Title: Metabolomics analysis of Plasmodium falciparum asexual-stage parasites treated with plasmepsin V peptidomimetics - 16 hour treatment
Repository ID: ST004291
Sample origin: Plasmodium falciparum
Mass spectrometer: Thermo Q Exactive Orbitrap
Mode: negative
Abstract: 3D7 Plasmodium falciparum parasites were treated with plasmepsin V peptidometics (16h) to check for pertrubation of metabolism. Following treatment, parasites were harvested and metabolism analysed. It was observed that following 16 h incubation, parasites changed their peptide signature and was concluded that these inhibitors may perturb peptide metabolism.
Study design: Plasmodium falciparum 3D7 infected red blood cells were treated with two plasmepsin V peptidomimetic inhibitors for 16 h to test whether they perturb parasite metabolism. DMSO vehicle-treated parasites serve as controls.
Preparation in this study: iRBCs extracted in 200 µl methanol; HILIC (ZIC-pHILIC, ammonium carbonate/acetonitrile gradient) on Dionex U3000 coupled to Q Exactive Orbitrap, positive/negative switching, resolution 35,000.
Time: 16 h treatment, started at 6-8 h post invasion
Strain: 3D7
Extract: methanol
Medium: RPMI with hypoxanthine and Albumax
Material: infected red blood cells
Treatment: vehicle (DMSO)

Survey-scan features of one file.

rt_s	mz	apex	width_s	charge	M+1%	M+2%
959	858.497	8.2e4	5	-	-	-
959	720.573	7.7e4	21	-	-	-
959	822.524	7.3e4	23	-	-	-
959	506.746	7.3e4	9	-	-	-
959	355.014	6.9e4	11	-	-	-
959	854.521	5.3e4	7	-	-	-
959	884.516	5.1e4	9	-	-	-
959	724.558	4.9e4	3	-	-	-
960	502.692	1.3e5	20	-	-	-
960	646.640	8.9e4	41	-	-	-
960	622.614	8.4e4	20	-	-	-
960	657.590	7.1e4	3	-	-	-
960	96.957	6.7e4	4	-	-	-
960	325.185	5.8e4	70	-	-	-
960	160.924	5.2e4	8	-	-	-
960	597.660	4.8e4	5	-	-	-
961	364.781	2.3e5	16	-	-	-
961	236.880	1.5e5	22	-	-	-
961	544.701	1.1e5	18	-	-	-
961	317.147	9.8e4	12	-	-	-
961	448.726	8.6e4	19	-	-	-
961	154.934	7.9e4	17	-	-	-
961	930.446	7.4e4	13	-	-	-
961	290.804	7.4e4	11	-	-	-
961	96.980	7.2e4	5	-	-	-
961	599.657	5.8e4	10	-	-	-
961	637.614	5.7e4	7	-	-	-
961	619.631	5.6e4	7	-	-	-
961	276.988	5.6e4	11	-	-	-
961	722.565	5.3e4	22	-	-	-
961	208.903	5.3e4	20	-	-	-
962	310.812	2.9e5	15	-	-	-
962	580.680	2.5e5	13	1	23	-
962	292.923	2.4e5	9	-	-	-
962	136.924	2.1e5	14	-	-	-
962	546.680	1.8e5	38	-	-	-
962	410.770	9.8e4	13	-	-	-
962	334.838	8.3e4	19	-	-	-
962	484.703	7.2e4	14	-	-	-
962	968.407	7.0e4	12	-	-	-
962	638.608	6.0e4	14	-	-	-
962	852.542	5.2e4	7	-	-	-
963	444.747	3.2e5	12	-	-	-
963	542.724	2.5e5	10	-	-	-
963	374.793	2.4e5	25	-	-	-
963	504.768	2.2e5	10	-	-	-
963	254.846	2.2e5	11	-	-	-
963	466.812	2.1e5	9	-	-	-
963	656.592	1.8e5	14	-	-	-
963	178.916	1.8e5	15	-	-	-
963	640.702	1.7e5	9	-	-	-
963	678.660	1.4e5	9	-	-	-
963	98.974	1.2e5	12	-	-	-
963	538.669	1.1e5	14	-	-	-
963	830.482	1.1e5	13	-	-	-
963	792.526	9.4e4	11	-	-	-
963	602.745	9.0e4	8	-	-	-
963	551.667	7.6e4	10	-	-	-
963	966.416	7.2e4	10	-	-	-
963	174.947	7.0e4	9	-	-	-
963	463.725	6.9e4	12	-	-	-
963	832.479	6.6e4	13	-	-	-
963	686.597	6.4e4	14	1	71	-
963	890.500	6.4e4	10	-	-	-
963	706.577	6.2e4	6	-	-	-
963	332.878	5.9e4	7	-	-	-
963	357.000	5.9e4	6	-	-	-
963	667.622	5.6e4	8	-	-	-
963	642.700	5.2e4	6	-	-	-
963	894.471	5.1e4	14	-	-	-
963	119.050	5.0e4	5	-	-	-
963	680.652	4.9e4	7	-	-	-
964	234.899	2.2e5	11	-	-	-
964	482.703	2.1e5	14	-	-	-
964	620.616	2.0e5	16	-	-	-
964	754.571	2.0e5	9	1	21	52
964	508.726	1.8e5	25	-	-	-
964	152.927	1.6e5	18	-	-	-
964	716.614	1.4e5	11	1	26	-
964	333.060	1.4e5	13	-	-	-
964	428.857	1.3e5	9	-	-	-
964	658.590	1.1e5	13	-	-	-
964	261.138	9.9e4	11	-	-	-
964	370.834	9.4e4	10	-	-	-
964	434.795	9.3e4	27	-	-	-
964	794.519	9.2e4	12	-	-	-
964	532.685	8.5e4	8	-	-	-
964	213.908	8.5e4	11	-	-	-
964	174.918	8.0e4	17	-	-	-
964	896.461	7.4e4	9	-	-	-
964	388.781	7.2e4	10	-	-	-
964	892.486	7.1e4	11	-	-	-
964	639.606	6.9e4	9	1	30	-
964	157.941	6.8e4	4	-	-	-
964	564.789	6.7e4	7	-	-	-
964	549.306	6.6e4	12	-	-	-
964	928.457	6.4e4	8	1	60	-
964	131.046	6.1e4	12	-	-	-
964	504.691	5.8e4	21	-	-	-
964	776.635	5.4e4	7	-	-	-
964	196.951	5.2e4	14	-	-	-
964	726.554	5.1e4	7	-	-	-
964	561.701	5.0e4	8	-	-	-
964	540.667	4.9e4	10	-	-	-
964	552.665	4.8e4	5	-	-	-
965	618.637	2.0e5	14	-	-	-
965	474.752	9.9e4	23	-	-	-
965	512.710	8.8e4	14	1	52	-
965	856.507	8.0e4	10	-	-	-
965	998.413	6.7e4	6	-	-	-
965	366.779	5.9e4	15	-	-	-
965	1104.334	5.9e4	8	-	-	-
965	272.854	5.8e4	11	-	-	-
965	705.581	5.0e4	6	-	-	-
965	494.734	4.9e4	6	-	-	-
966	550.662	1.2e5	27	-	-	-
966	116.947	8.3e4	17	-	-	-
966	96.960	8.2e4	7	-	-	-
966	493.734	5.6e4	9	-	-	-
967	582.660	1.3e5	21	-	-	-
967	820.532	8.2e4	26	-	-	-
967	160.927	5.7e4	15	-	-	-
967	668.620	5.2e4	11	-	-	-
967	634.626	4.8e4	15	-	-	-
968	130.087	8.6e4	239	-	-	-
968	160.935	7.6e4	23	-	-	-
969	134.047	2.2e5	25	-	-	-
969	446.724	2.2e5	23	-	-	-
971	586.637	7.5e4	26	-	-	-
971	483.009	6.8e4	11	-	-	-
972	510.702	1.3e5	6	-	-	-
972	160.960	6.0e4	26	-	-	-
972	182.970	5.8e4	10	-	-	-
972	608.683	5.7e4	7	-	-	-
973	116.943	7.4e4	15	-	-	-
973	782.574	5.1e4	23	-	-	-
974	101.024	1.5e5	16	-	-	-
974	116.975	9.8e4	10	-	-	-
974	116.968	8.5e4	18	-	-	-
974	746.597	7.2e4	35	-	-	-
975	784.557	8.4e4	23	1	34	90
975	160.973	7.1e4	15	-	-	-
976	884.514	5.4e4	5	-	-	-
976	616.639	5.0e4	5	-	-	-
977	116.951	7.9e4	34	-	-	-
977	650.613	4.9e4	31	-	-	-
979	289.033	2.2e5	19	-	-	-
979	548.664	1.2e5	19	-	-	-
980	239.017	1.2e5	13	-	-	-
980	260.125	5.6e4	15	-	-	-
980	610.664	1.1e5	41	-	-	-
980	648.620	1.1e5	36	-	-	-
980	848.540	5.2e4	24	-	-	-
981	650.610	6.1e4	6	-	-	-
981	97.984	6.1e4	16	-	-	-
982	548.658	1.3e5	36	-	-	-
982	748.581	9.9e4	36	-	-	-
982	612.658	6.4e4	14	-	-	-
982	736.646	5.2e4	31	-	-	-
982	614.644	4.8e4	30	-	-	-
983	319.044	1.4e5	25	-	-	-
983	674.651	1.1e5	36	1	25	-
983	116.968	6.3e4	24	-	-	-
984	269.088	1.1e5	17	-	-	-
984	611.663	4.9e4	4	-	-	-
985	574.687	8.8e4	30	-	-	-
985	750.572	7.1e4	27	-	-	-
986	498.774	8.9e4	40	-	-	-
986	612.648	6.8e4	27	-	-	-
987	536.730	1.8e5	39	-	-	-
987	430.739	1.1e5	38	-	-	-
987	514.683	5.8e4	30	-	-	-
987	676.644	5.4e4	28	-	-	-
989	538.728	9.2e4	36	-	-	-
989	132.995	7.4e4	9	-	-	-
989	638.687	7.0e4	33	-	-	-
989	476.724	6.4e4	37	-	-	-
990	376.771	1.0e5	44	-	-	-
990	133.023	9.7e4	12	-	-	-
990	512.687	9.6e4	38	-	-	-
990	710.621	9.2e4	39	1	38	88
990	133.006	9.0e4	14	-	-	-
990	598.731	5.5e4	37	-	-	-
990	432.737	5.0e4	35	-	-	-
991	170.970	8.6e4	14	-	-	-
992	750.574	5.7e4	16	-	-	-
992	868.298	5.2e4	24	1	48	-
992	576.684	4.8e4	27	-	-	-
993	203.067	6.3e4	15	-	-	-
998	261.029	1.5e5	17	-	-	-
998	636.688	1.1e5	38	-	-	-
999	289.116	6.9e4	14	-	-	-
999	105.936	5.5e4	247	-	-	-
1000	603.004	1.1e5	15	1	21	-
1000	474.724	1.1e5	43	-	-	-
1000	282.021	9.3e4	17	-	-	-
1002	394.773	6.7e4	80	-	-	-
1003	90.971	2.2e5	40	-	-	-
1003	202.120	8.4e4	16	-	-	-
1007	392.775	7.3e4	54	-	-	-
1009	358.799	5.4e4	52	-	-	-
1012	189.052	1.1e5	14	-	-	-
1012	354.819	6.5e4	51	-	-	-
1012	349.055	4.9e4	27	-	-	-
1013	742.070	1.6e5	16	1	25	-
1015	276.854	7.4e4	66	-	-	-
1016	320.845	6.2e4	52	-	-	-
1017	90.971	2.5e5	13	-	-	-
1018	176.936	8.7e4	20	-	-	-
1019	161.046	9.8e4	20	-	-	-
1020	316.969	7.9e4	14	-	-	-
1020	394.955	5.2e4	15	-	-	-
1021	279.013	1.1e5	15	1	11	-
1021	352.946	7.1e4	15	-	-	-
1021	354.925	5.2e4	15	-	-	-
1022	425.081	2.0e5	14	1	22	10
1022	359.120	1.1e5	11	1	16	-
1023	488.309	1.2e5	87	-	-	-
1023	314.990	5.7e4	15	-	-	-
1026	356.820	5.2e4	52	-	-	-
1029	90.971	2.6e5	12	-	-	-
1030	256.863	1.4e5	67	-	-	-
1033	328.795	8.1e4	49	-	-	-
1034	254.863	2.8e5	81	-	-	-
1035	310.971	6.3e4	12	-	-	-
1035	268.960	6.1e4	11	-	-	-
1036	212.992	1.9e5	13	1	9	9
1036	290.840	1.6e5	67	-	-	-
1036	169.986	6.9e4	13	-	-	-
1037	348.926	6.2e4	13	-	-	-
1038	1030.349	6.5e4	17	1	46	24
1038	230.994	6.4e4	12	-	-	-
1039	90.971	3.2e5	10	-	-	-
1039	489.305	1.5e5	84	1	29	-
1040	241.012	2.7e5	14	1	8	-
1043	376.023	1.2e5	13	-	-	-
1043	413.976	4.9e4	14	-	-	-
1046	785.032	9.5e4	14	1	25	32
1046	725.011	6.3e4	14	-	-	-
1046	822.986	5.9e4	14	1	37	41
1047	687.055	1.5e5	15	1	33	26
1047	747.078	1.3e5	14	1	26	27
1047	633.128	8.9e4	14	1	27	-
1048	709.035	5.3e4	14	-	-	-
1050	709.125	9.2e4	15	-	-	-
1050	671.081	7.8e4	14	-	-	-
1053	194.947	1.6e5	71	-	-	-
1053	200.942	5.6e4	115	-	-	-
1055	569.266	5.1e4	60	-	-	-
1057	317.147	6.8e4	16	1	17	-
1058	222.942	7.1e4	17	-	-	-
1058	203.104	6.8e4	15	-	-	-
1059	310.842	6.8e4	41	-	-	-
1059	236.024	5.6e4	15	-	-	-
1060	204.914	6.1e4	62	-	-	-
1060	292.841	5.6e4	51	-	-	-
1060	326.816	5.5e4	62	-	-	-
1060	346.797	5.3e4	38	-	-	-
1061	270.849	1.2e5	44	-	-	-
1062	312.820	5.7e4	46	-	-	-
1063	238.889	2.0e5	65	-	-	-
1063	236.874	5.5e4	49	-	-	-
1068	174.918	1.3e5	71	-	-	-
1069	261.073	5.2e4	21	-	-	-
1070	247.058	1.3e5	13	1	13	-
1072	174.947	7.6e4	71	-	-	-
1073	274.866	1.4e5	49	-	-	-
1073	308.842	9.6e4	52	-	-	-
1074	144.976	7.7e4	302	-	-	-
1074	330.823	6.7e4	46	-	-	-
1075	272.865	1.6e5	59	-	-	-
1076	216.929	8.5e4	49	-	-	-
1081	96.960	1.1e5	11	-	-	-
1083	254.876	8.7e4	43	-	-	-
1083	258.892	6.1e4	40	-	-	-
1083	338.837	5.9e4	52	-	-	-
1083	288.852	5.3e4	40	-	-	-
1083	344.818	5.1e4	39	-	-	-
1084	226.896	1.9e5	54	-	-	-
1084	505.989	1.3e5	79	-	-	-
1084	292.868	8.3e4	41	-	-	-
1089	192.920	2.4e5	52	-	-	-
1090	180.952	5.1e4	59	-	-	-
1090	238.908	4.9e4	45	-	-	-
1095	166.975	1.8e5	15	-	-	-
1095	88.988	8.2e4	14	-	-	-
1102	174.909	6.1e4	55	-	-	-
1109	275.018	5.7e4	18	-	-	-
1113	149.009	3.2e5	40	-	-	-
1113	541.324	1.0e5	19	-	-	-
1114	527.929	6.3e4	13	-	-	-
1115	604.070	1.4e5	14	1	20	-
1115	388.935	5.3e4	13	-	-	-
1115	413.992	4.8e4	14	-	-	-
1116	489.980	1.8e5	14	1	17	12
1116	511.962	8.5e4	14	1	17	-
1117	392.009	2.0e5	14	1	15	-
1117	452.029	1.8e5	12	1	18	11
1117	775.468	1.6e5	18	1	46	15
1117	176.527	1.4e5	14	2	13	-
1117	376.044	1.2e5	16	-	-	-
1117	474.012	1.0e5	14	1	19	18
1117	609.935	6.2e4	14	1	19	-
1120	194.937	2.9e5	20	-	-	-
1120	323.128	9.8e4	15	1	16	-
1120	587.950	8.5e4	13	1	17	-
1121	88.988	3.3e5	31	-	-	-
1121	118.942	2.7e5	40	-	-	-
1121	232.874	2.5e5	17	-	-	-
1121	173.009	2.0e5	15	1	8	-
1121	196.924	1.6e5	11	-	-	-
1121	288.832	8.3e4	13	-	-	-
1121	308.047	5.3e4	23	-	-	-
1122	330.843	1.5e5	11	-	-	-
1122	174.938	1.4e5	16	-	-	-
1122	129.020	6.8e4	21	-	-	-
1122	270.829	5.5e4	17	-	-	-
1122	352.833	5.3e4	17	-	-	-
1123	98.956	1.1e5	18	-	-	-
1123	200.987	7.9e4	54	-	-	-
1124	138.971	1.6e5	22	1	7	-
1124	254.856	1.0e5	16	-	-	-
1125	208.884	1.2e5	64	-	-	-
1125	216.919	1.1e5	57	-	-	-
1126	226.886	1.9e5	57	-	-	-
1126	134.916	1.6e5	41	-	-	-
1126	292.856	8.3e4	27	-	-	-
1126	158.935	5.4e4	41	-	-	-
1127	192.910	2.2e5	69	-	-	-
1132	288.843	4.9e4	46	-	-	-
1145	422.088	1.2e5	14	1	16	-
1145	208.894	1.1e5	98	-	-	-
1145	144.946	5.7e4	117	-	-	-
1148	191.020	1.8e5	24	1	7	-
1148	304.079	5.3e4	12	-	-	-
1152	515.330	9.0e4	117	-	-	-
1156	274.866	5.9e4	97	-	-	-
1156	254.876	5.7e4	91	-	-	-
1167	88.988	8.3e4	42	-	-	-
1174	488.309	4.9e4	110	-	-	-
1177	172.958	6.5e4	100	-	-	-
1180	192.920	2.6e5	143	-	-	-
1183	100.986	1.3e5	332	-	-	-
1184	489.274	6.2e4	152	-	-	-
1186	487.306	1.7e5	115	-	-	-
1187	308.843	6.3e4	160	-	-	-
1187	314.850	6.2e4	140	-	-	-
1188	258.893	7.0e4	95	-	-	-
1188	296.847	4.9e4	96	-	-	-
1191	328.836	5.3e4	79	-	-	-
1192	222.915	1.9e5	179	-	-	-
1196	226.896	2.6e5	186	-	-	-
1207	292.868	1.2e5	176	-	-	-
1215	272.865	1.4e5	190	-	-	-
1216	322.862	7.6e4	156	-	-	-
1234	96.960	1.2e5	74	-	-	-
1235	338.989	1.5e5	75	-	-	-
1237	489.306	5.8e4	29	1	27	-
1239	417.236	8.7e4	14	1	23	-
1242	320.063	5.8e4	8	-	-	-
1256	240.883	5.0e4	83	-	-	-
1262	328.836	6.0e4	69	-	-	-
1264	278.864	6.5e4	154	-	-	-
1265	296.883	5.0e4	158	-	-	-
1266	302.866	5.1e4	68	-	-	-
1268	267.872	1.1e5	122	-	-	-
1273	260.881	5.2e4	166	-	-	-
1274	340.831	5.2e4	65	-	-	-
1280	249.146	1.2e5	12	1	15	-
1282	247.871	7.7e4	69	-	-	-
1285	232.896	1.8e5	180	-	-	-
1285	252.893	5.0e4	138	-	-	-
1286	290.868	2.2e5	74	-	-	-
1290	317.843	7.0e4	69	-	-	-
1293	257.871	6.4e4	68	-	-	-
1295	199.910	9.9e4	114	1	10	-
1296	307.845	4.9e4	56	-	-	-
1299	282.870	1.4e5	66	-	-	-
1301	249.884	3.3e5	68	-	-	-
1301	349.832	9.3e4	43	-	-	-
1301	330.859	6.8e4	71	-	-	-
1302	288.866	6.6e4	37	-	-	-
1302	390.814	5.3e4	31	-	-	-
1302	300.854	5.0e4	63	-	-	-
1303	266.872	2.0e5	57	-	-	-
1303	382.818	9.6e4	73	-	-	-
1303	208.916	9.1e4	107	-	-	-
1304	148.962	1.3e5	133	-	-	-
1304	338.839	1.0e5	71	-	-	-
1304	399.805	8.0e4	35	-	-	-
1304	291.870	7.2e4	38	2	20	-
1304	275.855	6.0e4	73	-	-	-
1304	284.860	5.2e4	68	-	-	-
1305	258.883	6.0e4	60	-	-	-
1306	316.846	7.5e4	65	-	-	-
1306	241.895	6.4e4	53	-	-	-
1307	299.858	2.3e5	60	-	-	-
1307	332.844	1.0e5	64	-	-	-
1307	326.844	6.0e4	128	-	-	-
1308	366.819	5.2e4	29	-	-	-
